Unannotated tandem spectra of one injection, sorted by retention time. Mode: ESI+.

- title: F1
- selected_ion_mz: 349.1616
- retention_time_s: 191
mz                  Relative intensity
135.0771            0.049
139.0983            0.048
142.0994            0.049
147.0773            0.048
157.0973            0.051
191.1065            0.095
275.1873            0.074
294.1825            0.057
347.1487            0.058
349.1628            1.000

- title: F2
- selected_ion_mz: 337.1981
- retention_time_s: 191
mz                  Relative intensity
127.0752            0.029
153.0901            0.031
167.1034            0.039
184.0511            0.039
191.1070            0.032
237.0332            0.042
237.1083            0.037
335.1470            0.100
335.1858            0.350
337.2008            1.000

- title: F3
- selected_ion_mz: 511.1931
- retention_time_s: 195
mz                  Relative intensity
137.0548            0.047
227.0709            0.048
241.1449            0.043
337.0968            0.064
349.1927            0.039
367.1751            0.039
508.2627            0.065
508.3206            0.055
509.2747            0.156
511.1931            1.000

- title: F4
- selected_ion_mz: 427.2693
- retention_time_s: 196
mz                  Relative intensity
99.0392             0.089
177.1232            0.060
213.1137            0.058
409.1123            0.064
415.7276            0.049
424.6779            0.049
425.1806            0.047
425.2225            0.194
425.2460            0.210
427.2647            1.000

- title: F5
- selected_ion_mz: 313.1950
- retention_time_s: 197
mz                  Relative intensity
97.0599             0.047
105.0294            0.063
149.0571            1.000
150.0596            0.075
155.1040            0.058
209.1149            0.146
275.1924            0.054
282.1147            0.058
283.1230            0.052
295.1922            0.139

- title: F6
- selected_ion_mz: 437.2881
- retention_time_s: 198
mz                  Relative intensity
99.0440             0.039
115.0357            0.040
149.0547            0.043
221.1101            0.038
235.0957            0.042
274.1721            0.039
334.0976            0.038
335.1467            0.049
435.2349            0.547
437.2844            1.000

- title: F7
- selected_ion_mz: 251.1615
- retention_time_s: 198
mz                  Relative intensity
82.9753             0.047
131.0460            0.041
143.0736            0.032
146.0147            0.041
163.0706            0.032
171.0834            0.042
175.1149            0.043
229.0863            0.038
233.1462            0.049
251.1604            1.000

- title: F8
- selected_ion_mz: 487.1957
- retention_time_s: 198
mz                  Relative intensity
133.0650            0.049
177.0538            0.060
185.0935            0.047
249.1393            0.047
325.1441            1.000
326.1504            0.212
485.2371            0.160

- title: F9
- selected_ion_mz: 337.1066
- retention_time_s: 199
mz                  Relative intensity
159.0440            0.010
175.1079            0.009
192.0816            0.012
213.1507            0.010
217.0585            0.009
232.0854            0.012
235.1212            0.009
335.1805            0.122
335.2203            0.014
337.1051            1.000

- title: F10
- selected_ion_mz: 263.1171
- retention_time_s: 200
mz                  Relative intensity
139.0320            0.067
245.1557            0.040
261.1097            1.000
263.1202            0.291

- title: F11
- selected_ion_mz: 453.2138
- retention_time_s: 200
mz                  Relative intensity
251.1278            0.065
261.1112            0.106
335.1842            0.347
335.2173            0.067
336.1829            0.069
377.1818            0.079
433.2557            0.069
450.2636            0.082
451.2673            1.000
453.2073            0.516

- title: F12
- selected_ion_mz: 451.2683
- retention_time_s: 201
mz                  Relative intensity
261.1076            0.069
301.1022            0.067
335.1824            0.182
391.2159            0.064
393.2250            0.117
394.2316            0.080
448.3055            0.107
449.2457            0.356
449.3012            0.084
451.2665            1.000

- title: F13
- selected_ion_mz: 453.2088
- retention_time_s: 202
mz                  Relative intensity
237.1020            0.085
251.1268            0.181
261.1115            0.080
291.1595            0.077
309.1658            0.199
335.1846            0.266
377.1935            0.118
450.2548            0.121
451.2698            1.000
453.2107            0.667

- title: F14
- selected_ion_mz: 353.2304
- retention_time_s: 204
mz                  Relative intensity
107.0663            0.025
139.0723            0.036
172.0457            0.025
247.0844            0.024
276.1445            0.024
302.0835            0.023
331.0580            0.025
351.1800            0.062
351.2119            0.100
353.2304            1.000

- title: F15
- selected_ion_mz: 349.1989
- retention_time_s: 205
mz                  Relative intensity
121.0988            0.038
155.1157            0.024
231.1246            0.025
277.2217            0.026
289.1047            0.028
300.6801            0.027
311.0618            0.026
327.0773            0.028
347.1452            0.156
349.1981            1.000

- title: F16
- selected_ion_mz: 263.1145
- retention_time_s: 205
mz                  Relative intensity
261.1088            1.000
263.1149            0.321

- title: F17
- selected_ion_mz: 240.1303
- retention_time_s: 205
mz                  Relative intensity
105.0294            0.260
117.0874            0.109
163.0734            1.000
164.0763            0.081

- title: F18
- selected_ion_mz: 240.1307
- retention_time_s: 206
mz                  Relative intensity
105.0295            0.242
117.0875            0.118
163.0736            1.000
164.0773            0.083

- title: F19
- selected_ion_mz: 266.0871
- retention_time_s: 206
mz                  Relative intensity
105.0273            0.683
155.1049            0.294
163.0757            0.194
179.0627            0.180
182.9732            0.213
197.0111            0.246
200.9846            0.483
251.1440            0.166
253.0171            1.000
264.1086            0.208

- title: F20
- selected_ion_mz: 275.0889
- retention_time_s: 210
mz                  Relative intensity
85.0603             0.055
99.0395             0.040
175.0984            0.046
188.0806            0.047
197.0992            0.055
199.1559            0.034
219.0580            0.039
228.1387            0.076
257.7323            0.035
275.0899            1.000

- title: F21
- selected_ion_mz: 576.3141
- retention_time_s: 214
mz                  Relative intensity
259.0960            0.155
261.1128            0.372
267.1533            0.087
337.1046            1.000
338.1128            0.211
351.1700            0.082
365.1314            0.209
379.2084            0.082
559.3177            0.087
573.2993            0.087

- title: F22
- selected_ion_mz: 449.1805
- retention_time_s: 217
mz                  Relative intensity
133.0622            0.070
245.1387            0.050
259.1616            0.051
347.1865            0.057
351.2063            0.045
411.2380            0.107
429.2442            0.126
447.2330            0.185
447.2743            0.106
449.1774            1.000

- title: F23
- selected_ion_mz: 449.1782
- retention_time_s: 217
mz                  Relative intensity
133.0629            0.032
167.1002            0.014
227.1280            0.037
259.1507            0.017
291.1042            0.014
333.0944            0.062
429.2493            0.049
447.2383            0.033
447.2585            0.035
449.1779            1.000

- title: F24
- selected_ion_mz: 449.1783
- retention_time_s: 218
mz                  Relative intensity
121.0596            0.011
133.0642            0.020
153.0902            0.015
191.1018            0.017
307.1568            0.014
333.0911            0.022
447.2073            0.015
447.2412            0.035
447.2707            0.034
449.1785            1.000

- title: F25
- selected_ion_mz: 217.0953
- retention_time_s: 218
mz                  Relative intensity
136.9933            0.781
144.0247            0.750
145.0967            0.750
152.0529            0.813
179.0007            0.750
193.0919            1.000
195.0476            0.875
196.0510            0.844
201.1244            0.719
208.0326            0.875

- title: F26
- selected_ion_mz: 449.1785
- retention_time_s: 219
mz                  Relative intensity
89.0540             0.129
149.0217            0.476
149.0573            1.000
150.0606            0.069
193.0840            0.263
237.0733            0.074
243.0580            0.056
447.2354            0.074
447.2820            0.102
449.1797            0.938

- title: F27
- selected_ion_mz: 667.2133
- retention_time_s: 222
mz                  Relative intensity
279.1358            0.051
337.1057            0.484
337.1979            0.051
338.1067            0.075
353.1004            1.000
354.0975            0.130
355.1017            0.040
665.3669            0.054
665.4208            0.051

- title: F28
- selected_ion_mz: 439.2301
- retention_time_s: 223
mz                  Relative intensity
125.0967            0.117
127.0769            0.120
167.0665            0.099
294.1175            0.141
407.2737            0.099
424.1259            0.096
436.2659            0.178
437.2508            0.209
437.2917            0.162
439.2340            1.000

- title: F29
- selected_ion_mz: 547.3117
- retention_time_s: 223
mz                  Relative intensity
213.1193            0.127
245.1317            0.123
335.1824            0.206
337.1036            1.000
338.1103            0.230
341.1989            0.168
415.2288            0.125
511.2914            0.210
529.3038            0.182
545.3425            0.372

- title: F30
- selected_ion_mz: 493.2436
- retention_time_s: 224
mz                  Relative intensity
223.0979            0.066
227.1315            0.060
299.1982            0.060
307.1862            0.056
458.2836            0.049
469.7533            0.047
490.2820            0.057
491.2649            0.184
491.2935            0.162
493.2411            1.000

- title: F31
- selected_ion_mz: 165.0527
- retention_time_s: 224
mz                  Relative intensity
109.1009            0.050
121.0267            0.102
143.9938            0.087
163.0285            0.063
165.0511            1.000

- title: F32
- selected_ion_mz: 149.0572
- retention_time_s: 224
mz                  Relative intensity
105.0039            0.020
105.0284            0.133
106.0256            0.022
107.0343            0.018
121.0995            0.017
124.9627            0.024
149.0573            1.000

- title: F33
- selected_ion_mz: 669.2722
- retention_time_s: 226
mz                  Relative intensity
337.1032            0.050
429.1943            0.037
489.2248            0.044
549.2331            0.071
609.2532            0.208
610.2530            0.077
611.2669            0.052
666.3481            0.037
667.3271            0.047
669.2739            1.000

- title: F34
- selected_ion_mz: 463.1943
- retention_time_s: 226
mz                  Relative intensity
135.1114            0.049
169.0903            0.042
289.1209            0.042
347.1179            0.071
355.1033            0.045
401.2107            0.062
443.2504            0.052
461.2472            0.050
461.2860            0.167
463.1946            1.000

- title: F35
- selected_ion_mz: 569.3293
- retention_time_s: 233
mz                  Relative intensity
171.0999            0.111
261.1103            0.112
337.1046            0.117
381.2201            0.108
397.2179            0.079
551.3513            0.078
566.3779            0.239
567.3126            0.272
567.3792            0.144
569.3311            1.000

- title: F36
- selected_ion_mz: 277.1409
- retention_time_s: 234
mz                  Relative intensity
128.0048            0.053
135.1117            0.080
149.0650            0.049
153.0957            0.046
184.0494            0.057
213.8972            0.067
220.0931            0.062
235.1263            0.061
275.2766            0.088
277.1404            1.000

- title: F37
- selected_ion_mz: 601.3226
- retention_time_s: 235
mz                  Relative intensity
227.1265            0.994
337.1069            0.229
365.1335            0.283
397.2144            0.354
413.2141            0.555
414.2242            0.302
583.3059            1.000
584.3161            0.317
585.3160            0.223
599.3903            0.223

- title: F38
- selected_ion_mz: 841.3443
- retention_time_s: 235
mz                  Relative intensity
339.1725            0.032
512.3298            0.031
661.2918            0.056
721.2944            0.052
721.3294            0.034
781.3284            0.260
782.3210            0.048
783.3304            0.042
839.4562            0.032
841.3472            1.000

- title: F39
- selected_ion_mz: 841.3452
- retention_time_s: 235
mz                  Relative intensity
279.1776            0.024
339.2107            0.021
399.2162            0.017
481.2182            0.016
721.3134            0.032
722.3068            0.036
781.3232            0.128
782.3242            0.062
838.3879            0.015
841.3455            1.000

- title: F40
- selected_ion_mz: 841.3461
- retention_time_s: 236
mz                  Relative intensity
279.1765            0.018
340.2028            0.017
601.2518            0.024
661.2882            0.016
721.3056            0.069
722.3137            0.033
781.3206            0.194
782.3266            0.083
783.3292            0.025
841.3472            1.000

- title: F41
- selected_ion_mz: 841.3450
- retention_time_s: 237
mz                  Relative intensity
339.1956            0.025
481.2165            0.014
601.2658            0.017
661.2785            0.028
721.3047            0.057
722.3049            0.020
781.3278            0.121
782.3205            0.046
783.3293            0.020
841.3463            1.000

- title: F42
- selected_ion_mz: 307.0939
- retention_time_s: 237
mz                  Relative intensity
137.0939            0.169
139.0704            0.087
145.0967            0.092
149.1329            0.110
151.0348            0.079
151.1288            0.095
263.0901            0.151
289.1097            0.095
305.1541            0.269
307.0961            1.000

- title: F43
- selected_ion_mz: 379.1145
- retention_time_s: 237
mz                  Relative intensity
140.0895            0.091
164.0832            0.076
191.1336            0.076
211.0921            0.081
218.1588            0.094
307.3030            0.086
360.7119            0.084
369.6956            0.089
377.2256            0.283
379.1152            1.000

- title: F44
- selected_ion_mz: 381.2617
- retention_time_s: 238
mz                  Relative intensity
136.0503            0.074
172.0587            0.106
207.1388            0.138
223.1326            0.074
259.0532            0.082
269.1346            0.102
339.3093            0.064
379.1169            0.238
379.2115            0.321
381.2636            1.000

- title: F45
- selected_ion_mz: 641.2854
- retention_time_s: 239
mz                  Relative intensity
143.1055            0.106
245.0695            0.090
263.0795            0.078
401.2133            0.059
453.1802            0.176
454.1751            0.085
471.1921            0.121
638.3307            0.075
639.3265            0.184
641.2830            1.000

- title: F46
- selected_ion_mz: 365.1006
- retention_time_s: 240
mz                  Relative intensity
149.0532            0.056
162.1318            0.064
180.9878            0.339
277.2231            0.075
311.1249            0.059
363.1217            0.057
363.1785            0.111
363.2114            0.076
363.2576            0.073
365.0986            1.000

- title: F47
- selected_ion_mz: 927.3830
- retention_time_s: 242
mz                  Relative intensity
365.2105            0.016
425.2398            0.018
511.2703            0.014
747.3126            0.012
807.3392            0.058
808.3300            0.017
867.2757            0.013
867.3606            0.147
868.3664            0.029
927.3808            1.000

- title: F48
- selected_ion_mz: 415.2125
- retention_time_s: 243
mz                  Relative intensity
119.0825            1.000
120.0817            0.202
133.0597            0.083
135.0777            0.121
275.0976            0.083
281.1455            0.090
301.1786            0.128
379.6641            0.076
413.2645            0.106
415.2094            0.117

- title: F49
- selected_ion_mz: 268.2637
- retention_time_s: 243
mz                  Relative intensity
85.0594             0.079
97.0649             0.068
107.0765            0.139
125.0914            0.220
211.2091            0.071
221.1787            0.068
225.9077            0.063
228.1048            0.066
251.1631            0.097
268.2641            1.000

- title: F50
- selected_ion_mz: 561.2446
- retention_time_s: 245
mz                  Relative intensity
261.1088            0.204
401.2314            0.161
429.3643            0.168
445.2535            0.168
447.2737            0.253
501.2292            0.388
505.3132            0.250
559.3237            0.941
559.3672            0.220
561.2449            1.000

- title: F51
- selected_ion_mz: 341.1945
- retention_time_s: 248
mz                  Relative intensity
105.0308            0.152
150.1265            0.109
163.0729            1.000
164.1005            0.116
169.1218            0.106
227.0669            0.139
261.1655            0.132
339.1109            0.318
339.1714            0.122
341.1972            0.666

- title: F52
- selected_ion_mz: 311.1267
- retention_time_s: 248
mz                  Relative intensity
137.1013            0.091
142.9360            0.646
149.0556            0.108
197.1490            0.102
209.1187            0.100
232.1214            0.111
277.2187            0.241
293.2204            0.130
309.1755            0.180
311.1265            1.000

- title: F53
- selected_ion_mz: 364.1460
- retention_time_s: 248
mz                  Relative intensity
121.0633            0.403
121.0992            0.582
129.9524            0.388
131.9702            0.388
136.9171            0.821
145.0910            0.478
249.1150            0.657
341.1311            0.925
345.2237            0.463
359.1382            1.000

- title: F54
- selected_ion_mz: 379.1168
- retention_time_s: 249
mz                  Relative intensity
85.0976             0.528
93.0648             0.431
127.0718            0.514
129.0521            0.472
149.1342            0.625
211.9275            0.569
319.1649            0.472
359.2424            0.444
377.2332            1.000
377.2742            0.458

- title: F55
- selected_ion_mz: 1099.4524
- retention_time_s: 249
mz                  Relative intensity
221.1315            0.024
258.1381            0.018
311.1312            0.025
477.2647            0.020
919.4037            0.032
979.4099            0.024
1039.4302           0.069
1040.4343           0.033
1041.4270           0.022
1099.4550           1.000

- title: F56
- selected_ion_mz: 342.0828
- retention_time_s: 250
mz                  Relative intensity
105.0288            0.937
149.0573            1.000
150.0590            0.135
239.0002            0.212
265.0110            0.167
267.0162            0.109
283.0263            0.957
284.0302            0.154
285.0276            0.177
342.0813            0.145

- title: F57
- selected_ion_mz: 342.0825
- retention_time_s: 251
mz                  Relative intensity
105.0297            1.000
149.0573            0.951
163.0711            0.111
239.0011            0.169
265.0130            0.118
267.0143            0.092
283.0270            0.914
284.0307            0.097
285.0250            0.143
342.0832            0.194

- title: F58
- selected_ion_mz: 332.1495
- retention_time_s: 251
mz                  Relative intensity
105.0294            0.055
149.0573            1.000
150.0608            0.101

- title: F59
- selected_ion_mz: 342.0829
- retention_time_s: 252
mz                  Relative intensity
105.0293            0.858
149.0571            1.000
163.0740            0.170
238.9975            0.142
265.0174            0.097
283.0255            0.663
284.0301            0.149
285.0302            0.141
340.1092            0.080
342.0812            0.095

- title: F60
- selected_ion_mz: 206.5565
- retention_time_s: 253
mz                  Relative intensity
105.0286            1.000
106.0226            0.049
137.0952            0.047
182.1047            0.066
195.0084            0.042
195.0480            0.074
197.0153            0.055
200.9871            0.042
204.0532            0.146

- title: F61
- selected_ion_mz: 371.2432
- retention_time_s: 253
mz                  Relative intensity
105.0293            0.089
125.0901            0.117
127.1104            0.141
149.0553            0.312
171.0929            0.058
189.1114            0.094
324.3269            0.729
325.3257            0.117
369.3819            0.590
371.2468            1.000

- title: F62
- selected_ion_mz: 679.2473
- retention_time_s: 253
mz                  Relative intensity
337.1047            0.620
338.1069            0.112
365.1359            1.000
366.1409            0.256
677.4406            0.066

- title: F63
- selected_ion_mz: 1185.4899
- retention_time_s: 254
mz                  Relative intensity
623.3238            0.016
705.3272            0.016
765.3328            0.015
886.3624            0.015
1005.4455           0.025
1006.4318           0.014
1065.4449           0.027
1125.4742           0.062
1126.4803           0.029
1185.4929           1.000

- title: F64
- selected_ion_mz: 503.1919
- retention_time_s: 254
mz                  Relative intensity
105.0305            0.138
149.0569            1.000
150.0618            0.064
163.0770            0.049
193.0860            0.166
293.0947            0.043
337.1273            0.093
501.2607            0.047
501.3242            0.042

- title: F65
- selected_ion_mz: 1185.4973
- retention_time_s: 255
mz                  Relative intensity
217.1635            0.010
409.2587            0.011
705.3256            0.010
885.3870            0.012
945.4057            0.013
1005.4200           0.020
1065.4448           0.020
1125.4705           0.068
1127.4797           0.013
1185.4923           1.000

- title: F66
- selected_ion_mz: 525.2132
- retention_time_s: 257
mz                  Relative intensity
125.0920            0.036
147.1158            0.046
149.0546            0.045
261.1118            0.069
305.1115            0.033
409.1211            0.065
471.3481            0.033
489.3449            0.042
523.3194            0.047
525.2100            1.000

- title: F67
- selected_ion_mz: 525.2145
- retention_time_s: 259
mz                  Relative intensity
183.1360            0.042
261.1100            0.098
305.0977            0.103
403.1618            0.038
409.1259            0.049
505.2879            0.042
506.3751            0.032
522.3618            0.041
523.2844            0.051
525.2100            1.000

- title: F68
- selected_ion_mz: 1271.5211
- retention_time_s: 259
mz                  Relative intensity
780.9677            0.019
1091.4742           0.036
1092.4641           0.027
1151.4839           0.052
1152.4812           0.022
1211.5177           0.058
1212.5300           0.024
1213.4960           0.022
1246.7141           0.018
1271.5292           1.000

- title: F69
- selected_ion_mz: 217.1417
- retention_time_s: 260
mz                  Relative intensity
85.0931             0.377
105.0328            0.898
125.0918            0.406
126.0920            0.435
135.0786            0.319
151.9325            0.319
171.1323            0.362
172.1421            0.362
183.0953            0.406
217.1426            1.000

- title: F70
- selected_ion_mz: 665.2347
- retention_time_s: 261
mz                  Relative intensity
337.1053            0.726
338.1108            0.177
351.1205            1.000
352.1250            0.193

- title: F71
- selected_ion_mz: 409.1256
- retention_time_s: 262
mz                  Relative intensity
188.0423            0.062
197.0154            0.057
231.1173            0.058
320.2209            0.064
327.2478            0.187
407.0238            0.067
407.1535            0.095
407.2338            0.136
407.2831            0.064
409.1289            1.000

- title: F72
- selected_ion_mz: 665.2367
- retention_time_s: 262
mz                  Relative intensity
337.1039            0.852
338.1071            0.182
351.1204            1.000
352.1234            0.260
663.4175            0.110
663.4594            0.047

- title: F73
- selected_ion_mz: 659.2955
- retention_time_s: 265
mz                  Relative intensity
335.2224            0.051
337.1084            0.206
338.1111            0.041
345.1797            1.000
346.1834            0.225
349.1909            0.050
657.3451            0.040
657.3848            0.051

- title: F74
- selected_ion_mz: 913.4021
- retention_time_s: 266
mz                  Relative intensity
85.0631             0.062
187.0711            0.073
267.1726            0.060
303.9803            0.057
617.3133            0.058
853.3848            0.062
909.5089            0.060
911.4260            0.060
911.5297            0.084
913.4016            1.000

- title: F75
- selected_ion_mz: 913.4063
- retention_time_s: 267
mz                  Relative intensity
314.1774            0.074
401.2122            0.071
421.2493            0.071
515.3735            0.069
591.3445            0.071
853.3876            0.110
880.5421            0.069
907.1371            0.073
911.3629            0.073
913.4038            1.000

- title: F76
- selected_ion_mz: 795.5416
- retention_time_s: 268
mz                  Relative intensity
89.0556             0.088
195.1016            0.069
479.2058            0.077
535.2477            0.072
557.2701            0.064
770.4534            0.095
792.4280            0.078
792.4648            0.084
793.4363            0.085
795.5406            1.000

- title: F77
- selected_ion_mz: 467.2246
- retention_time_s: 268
mz                  Relative intensity
85.1004             0.108
99.1118             0.111
209.1451            0.105
247.0562            0.211
358.1776            0.139
393.1504            0.158
407.1989            0.161
464.2698            0.136
465.3273            0.164
467.2273            1.000

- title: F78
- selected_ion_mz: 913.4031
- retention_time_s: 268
mz                  Relative intensity
157.0827            0.101
239.1202            0.118
252.1528            0.101
295.1738            0.127
335.2116            0.113
385.2242            0.136
530.2886            0.139
853.3781            0.124
911.5379            0.191
913.4015            1.000

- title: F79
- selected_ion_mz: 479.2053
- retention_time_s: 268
mz                  Relative intensity
123.0806            0.102
135.1147            0.164
147.1145            0.110
185.1204            0.215
274.0745            0.104
275.2072            0.099
284.2079            0.104
459.3564            0.125
477.2829            0.343
479.2046            1.000

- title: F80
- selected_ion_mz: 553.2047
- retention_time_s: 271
mz                  Relative intensity
149.0567            0.201
150.0592            0.031
193.0811            0.037
333.0954            0.088
550.3254            0.042
550.6360            0.028
551.3149            0.142
551.5654            0.052
551.6514            0.033
553.2048            1.000

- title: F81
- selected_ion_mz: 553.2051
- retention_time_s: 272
mz                  Relative intensity
133.0841            0.018
149.0552            0.022
333.0951            0.089
334.1055            0.015
550.3172            0.026
550.6486            0.019
551.3208            0.136
551.5723            0.036
551.6516            0.045
553.2039            1.000

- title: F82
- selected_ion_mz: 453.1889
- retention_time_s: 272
mz                  Relative intensity
127.1075            0.024
180.9995            0.032
277.2178            0.028
307.2727            0.022
347.1938            0.042
348.1928            0.051
397.1651            0.032
433.2616            0.026
451.2578            0.026
453.1875            1.000

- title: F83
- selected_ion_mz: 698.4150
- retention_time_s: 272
mz                  Relative intensity
89.0556             0.090
133.0822            0.079
155.0979            0.047
210.1159            0.059
232.1352            0.060
399.1807            0.070
695.3337            0.047
696.4154            0.291
696.7521            0.179
698.4065            1.000

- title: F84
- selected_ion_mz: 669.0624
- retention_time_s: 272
mz                  Relative intensity
89.0545             0.045
131.0685            0.032
133.0820            0.110
166.0890            0.038
177.1111            0.061
188.1042            0.032
666.7217            0.080
667.0692            0.201
667.4041            0.226
669.0584            1.000

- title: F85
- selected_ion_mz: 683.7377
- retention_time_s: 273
mz                  Relative intensity
133.0836            0.108
166.0883            0.061
337.1066            0.124
338.1081            0.092
365.1382            0.178
366.1383            0.233
681.3932            0.094
681.7485            0.170
682.0749            0.146
683.7337            1.000

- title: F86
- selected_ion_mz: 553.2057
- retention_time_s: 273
mz                  Relative intensity
106.0441            0.020
133.0816            0.020
333.0951            0.045
388.3056            0.036
431.1644            0.047
550.3231            0.024
550.6383            0.016
551.3227            0.223
551.6650            0.075
553.2028            1.000

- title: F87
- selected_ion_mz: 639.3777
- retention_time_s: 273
mz                  Relative intensity
89.0553             0.065
124.0791            0.054
133.0822            0.108
177.1103            0.095
221.1357            0.051
297.1691            0.077
365.1370            0.194
637.3661            0.150
637.7050            0.181
639.3736            1.000

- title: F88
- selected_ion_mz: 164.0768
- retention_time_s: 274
mz                  Relative intensity
105.0296            1.000
106.0329            0.101
164.0768            0.339

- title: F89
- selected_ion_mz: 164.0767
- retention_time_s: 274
mz                  Relative intensity
105.0296            1.000
106.0330            0.118
164.0769            0.326

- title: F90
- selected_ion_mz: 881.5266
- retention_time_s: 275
mz                  Relative intensity
89.0554             0.015
133.0834            0.040
177.1084            0.019
221.1387            0.015
291.2337            0.016
849.0213            0.014
878.5170            0.037
879.0378            0.090
879.5457            0.094
881.5249            1.000

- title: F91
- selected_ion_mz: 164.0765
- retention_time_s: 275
mz                  Relative intensity
105.0296            1.000
106.0326            0.083
164.0768            0.322

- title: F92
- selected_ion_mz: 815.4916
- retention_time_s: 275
mz                  Relative intensity
89.0551             0.021
133.0829            0.050
177.1103            0.042
221.1370            0.024
265.1635            0.018
291.2309            0.028
812.4769            0.065
813.0053            0.141
813.5086            0.147
815.4867            1.000

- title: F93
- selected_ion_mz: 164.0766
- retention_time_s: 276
mz                  Relative intensity
105.0294            1.000
106.0331            0.088
164.0771            0.332

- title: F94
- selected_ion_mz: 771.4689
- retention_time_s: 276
mz                  Relative intensity
89.0553             0.038
133.0831            0.077
177.1109            0.061
199.1236            0.029
221.1379            0.046
291.2316            0.039
768.4545            0.067
768.9781            0.161
769.4819            0.116
771.4608            1.000

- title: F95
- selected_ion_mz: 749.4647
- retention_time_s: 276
mz                  Relative intensity
89.0546             0.476
133.0825            0.740
177.1102            0.684
221.1362            0.333
243.1509            0.274
265.1662            0.251
291.2328            0.347
746.4368            0.527
746.9636            1.000
747.4678            0.869

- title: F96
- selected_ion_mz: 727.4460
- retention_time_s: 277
mz                  Relative intensity
89.0549             0.487
133.0828            0.759
177.1107            0.464
199.1248            0.228
221.1377            0.521
247.2067            0.206
291.2321            0.438
724.4217            0.374
724.9516            1.000
725.4565            0.999

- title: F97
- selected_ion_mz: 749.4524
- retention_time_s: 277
mz                  Relative intensity
89.0550             0.047
133.0830            0.073
177.1100            0.050
221.1394            0.027
265.1662            0.024
291.2300            0.037
746.4361            0.031
746.9660            0.136
747.4714            0.106
749.4478            1.000

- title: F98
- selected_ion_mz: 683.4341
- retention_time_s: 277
mz                  Relative intensity
89.0553             0.533
133.0827            1.000
177.1104            0.881
199.1229            0.335
221.1389            0.466
247.2054            0.297
291.2322            0.469
680.3986            0.393
680.9306            0.556
681.4291            0.421

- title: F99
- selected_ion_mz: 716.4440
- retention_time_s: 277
mz                  Relative intensity
89.0551             0.466
133.0825            1.000
166.0876            0.442
177.1116            0.593
188.1015            0.506
254.1429            0.573
291.2323            0.575
713.4124            0.600
713.9083            0.416
716.4415            0.546

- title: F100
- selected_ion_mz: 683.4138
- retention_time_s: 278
mz                  Relative intensity
89.0555             0.037
133.0830            0.080
177.1107            0.062
199.1246            0.029
221.1371            0.042
291.2311            0.035
680.3998            0.026
680.9282            0.117
681.4306            0.088
683.4082            1.000

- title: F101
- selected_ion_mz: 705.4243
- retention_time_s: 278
mz                  Relative intensity
89.0547             0.042
133.0829            0.053
177.1106            0.048
221.1373            0.029
365.1364            0.402
366.1413            0.070
702.4134            0.026
702.9423            0.092
703.4437            0.080
705.4210            1.000

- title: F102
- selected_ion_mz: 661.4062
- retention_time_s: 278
mz                  Relative intensity
89.0549             0.588
133.0826            1.000
177.1112            0.770
199.1238            0.312
221.1369            0.540
247.2060            0.303
291.2325            0.464
658.3885            0.462
658.9153            0.976
659.4179            0.813

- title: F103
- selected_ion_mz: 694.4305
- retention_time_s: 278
mz                  Relative intensity
89.0550             0.541
133.0829            1.000
177.1111            0.547
247.2059            0.369
254.1432            0.392
276.1554            0.363
291.2313            0.565
691.3940            0.869
691.8997            0.560
694.4298            0.558

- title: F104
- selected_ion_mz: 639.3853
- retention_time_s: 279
mz                  Relative intensity
89.0554             0.039
133.0829            0.069
177.1115            0.059
221.1375            0.037
291.2322            0.035
628.3892            0.018
636.3724            0.027
636.9009            0.082
637.4047            0.072
639.3820            1.000

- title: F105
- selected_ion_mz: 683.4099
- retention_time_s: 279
mz                  Relative intensity
89.0549             0.035
133.0823            0.051
177.1115            0.034
221.1358            0.021
291.2353            0.024
365.1341            0.028
680.3976            0.039
680.9297            0.084
681.4340            0.058
683.4080            1.000

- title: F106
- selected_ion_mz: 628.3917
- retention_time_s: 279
mz                  Relative intensity
89.0552             0.555
133.0830            0.932
166.0883            0.419
177.1116            0.521
210.1136            0.482
247.2049            0.452
291.2313            0.750
407.2002            0.432
625.3555            1.000
625.8578            0.402

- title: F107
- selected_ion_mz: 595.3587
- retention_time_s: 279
mz                  Relative intensity
89.0549             0.028
133.0828            0.050
165.0885            0.015
177.1114            0.030
221.1374            0.021
584.8704            0.016
592.3494            0.037
592.8760            0.043
593.3804            0.035
595.3569            1.000

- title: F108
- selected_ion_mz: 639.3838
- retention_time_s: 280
mz                  Relative intensity
89.0557             0.024
133.0830            0.041
177.1101            0.031
221.1363            0.014
243.1511            0.013
628.8964            0.013
636.3767            0.019
636.9000            0.049
637.4017            0.040
639.3827            1.000

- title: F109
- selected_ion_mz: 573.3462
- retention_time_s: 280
mz                  Relative intensity
89.0548             0.028
133.0826            0.053
177.1105            0.045
199.1257            0.016
221.1384            0.021
247.2055            0.015
570.3338            0.030
570.8433            0.026
571.3436            0.025
573.3425            1.000

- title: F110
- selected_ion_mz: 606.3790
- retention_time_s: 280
mz                  Relative intensity
89.0554             0.964
133.0832            1.000
166.0872            0.729
177.1114            0.498
188.1022            0.635
254.1426            0.574
291.2307            0.455
311.2047            0.385
603.3437            0.952
603.8511            0.388

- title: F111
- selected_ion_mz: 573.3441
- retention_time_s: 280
mz                  Relative intensity
89.0550             0.038
133.0822            0.041
177.1090            0.040
562.3525            0.019
570.3364            0.031
570.6704            0.025
570.8604            0.039
571.0079            0.023
571.3619            0.027
573.3434            1.000

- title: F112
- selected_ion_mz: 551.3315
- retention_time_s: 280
mz                  Relative intensity
89.0552             0.041
124.0767            0.016
133.0830            0.045
165.0898            0.020
177.1114            0.040
291.2332            0.019
548.3235            0.024
548.8239            0.034
549.3319            0.025
551.3306            1.000

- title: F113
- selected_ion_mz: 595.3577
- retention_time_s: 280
mz                  Relative intensity
85.0959             0.014
89.0557             0.023
121.0622            0.016
133.0835            0.040
177.1125            0.034
247.2038            0.016
592.3525            0.037
592.8748            0.043
593.3802            0.032
595.3560            1.000

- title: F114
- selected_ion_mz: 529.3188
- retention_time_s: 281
mz                  Relative intensity
89.0555             0.043
121.0619            0.024
124.0759            0.018
133.0832            0.056
177.1112            0.064
221.1378            0.023
291.2355            0.019
526.3104            0.039
526.8120            0.032
529.3177            1.000

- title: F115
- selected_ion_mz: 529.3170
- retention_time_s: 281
mz                  Relative intensity
89.0551             0.042
133.0833            0.063
177.1108            0.032
518.8318            0.022
526.3135            0.025
526.6478            0.026
526.8183            0.029
526.9800            0.026
527.3358            0.022
529.3174            1.000

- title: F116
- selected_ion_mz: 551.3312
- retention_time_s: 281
mz                  Relative intensity
89.0554             0.026
133.0813            0.032
155.0985            0.030
166.0910            0.018
177.1089            0.034
247.2071            0.019
548.3234            0.021
548.8225            0.028
549.3483            0.025
551.3306            1.000

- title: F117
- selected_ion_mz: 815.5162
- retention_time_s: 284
mz                  Relative intensity
133.0826            0.010
437.2479            0.010
794.5428            0.010
811.5589            0.013
811.9926            0.018
812.3793            0.010
812.5323            0.012
813.4416            0.013
813.5064            0.012
815.5114            1.000

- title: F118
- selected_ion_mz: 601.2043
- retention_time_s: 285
mz                  Relative intensity
89.0548             0.026
133.0852            0.021
221.1409            0.017
233.0773            0.047
365.1381            0.022
381.0960            0.070
382.1009            0.017
598.3865            0.017
599.3665            0.016
601.2042            1.000

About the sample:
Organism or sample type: Homo sapiens
Instrument: maXis
Sample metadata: clinical group: healthy; material: skin
Project: DrugMetabolism
